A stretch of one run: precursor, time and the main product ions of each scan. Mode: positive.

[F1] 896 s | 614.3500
133.086   100
149.096   15
151.112   12
153.091   13
165.127   15
167.071   25
169.101   11
173.060   34
175.076   14
177.114   22
179.106   17
197.096   16
197.117   14
227.200   71
228.204   14
239.127   17
241.142   13
269.154   51
270.156   11
287.164   13
315.159   39
359.185   33

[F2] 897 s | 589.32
123.117   12
133.086   33
149.096   5
151.112   30
153.091   3
167.071   5
169.122   8
173.060   8
175.076   4
177.090   4
177.101   4
177.115   5
179.107   43
191.144   3
195.102   7
197.117   60
209.154   3
219.138   6
239.127   26
240.132   4
241.143   100
281.175   4

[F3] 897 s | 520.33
113.060   100
114.063   7
133.086   28
149.096   4
151.112   8
167.055   7
167.070   6
173.060   6
175.076   6
177.091   8
177.112   6
179.107   13
195.102   17
197.117   37
198.121   5
239.128   32
240.131   6
241.143   28
242.147   5
299.062   23
300.062   7
344.976   6

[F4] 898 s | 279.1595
57.071   15
72.938   3
81.001   3
90.948   8
109.032   3
113.060   5
116.948   2
116.964   2
118.943   42
134.958   2
136.953   51
148.990   2
149.023   84
150.027   8
158.994   3
160.989   51
161.992   3
177.005   5
179.000   100
180.002   7
197.011   2
226.893   2

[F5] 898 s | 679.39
149.060   6
149.096   5
151.075   4
151.112   26
153.091   5
167.070   14
169.101   5
169.123   8
173.060   23
175.076   6
177.090   5
177.113   10
179.107   30
180.110   4
195.102   4
197.117   47
198.120   6
225.111   7
239.127   20
240.133   4
241.143   100
242.147   14

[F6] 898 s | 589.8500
123.117   9
133.086   17
149.097   2
151.112   29
153.091   2
157.086   2
167.070   3
169.122   8
173.060   4
175.076   2
177.091   2
177.114   3
179.107   42
180.110   3
195.102   4
197.117   64
198.120   4
219.138   2
239.127   12
240.132   2
241.143   100
242.147   8

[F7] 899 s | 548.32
114.063   27
123.117   13
133.086   62
151.112   37
153.091   10
165.073   10
167.070   18
169.122   11
173.060   19
175.075   8
177.114   10
179.107   53
181.086   8
195.102   9
197.117   74
198.121   9
219.138   9
239.128   18
240.131   14
241.143   100
242.147   17
321.148   9

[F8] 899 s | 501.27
105.034   7
113.060   100
114.063   7
121.101   3
123.117   2
133.086   19
149.096   3
151.112   3
167.070   2
173.059   3
175.075   2
177.089   3
177.114   3
179.106   4
195.101   5
197.117   6
209.153   2
219.138   3
239.127   12
240.131   2
241.143   5
281.174   3

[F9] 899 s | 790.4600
165.128   22
167.071   19
173.060   34
175.076   14
177.112   22
179.107   11
185.096   14
197.117   9
225.112   10
227.200   10
239.128   17
241.141   10
251.144   10
269.154   100
270.157   20
287.164   26
297.149   21
315.159   62
316.162   13
359.185   72
360.189   17
367.212   15

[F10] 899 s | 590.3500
123.117   10
133.086   23
149.096   2
151.112   29
152.115   3
153.091   3
167.070   4
169.122   9
173.060   7
175.076   3
177.114   5
179.107   43
180.110   4
195.102   2
197.117   64
198.121   8
209.154   2
219.138   4
225.112   3
239.127   11
241.143   100
242.147   13

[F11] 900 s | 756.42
167.071   24
169.101   16
173.060   58
175.076   26
177.112   31
179.107   17
197.117   17
211.148   17
239.127   30
241.143   25
255.138   25
275.127   21
285.112   14
295.169   23
303.122   16
305.151   16
323.163   26
341.175   19
347.149   15
369.167   30
413.195   100
414.199   28

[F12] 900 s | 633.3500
133.086   45
134.090   4
149.060   4
149.096   5
151.075   4
151.112   26
153.091   5
167.071   10
169.101   5
169.122   9
173.060   13
175.076   7
177.114   10
179.107   39
195.081   4
195.102   5
197.117   56
225.112   5
239.127   20
240.131   3
241.143   100
367.212   4

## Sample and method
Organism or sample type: Theonella swinhoei
Acquired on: Q Exactive
Preparation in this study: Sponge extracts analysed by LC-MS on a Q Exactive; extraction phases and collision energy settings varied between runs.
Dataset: Theonella swinhoei (white chemotype)
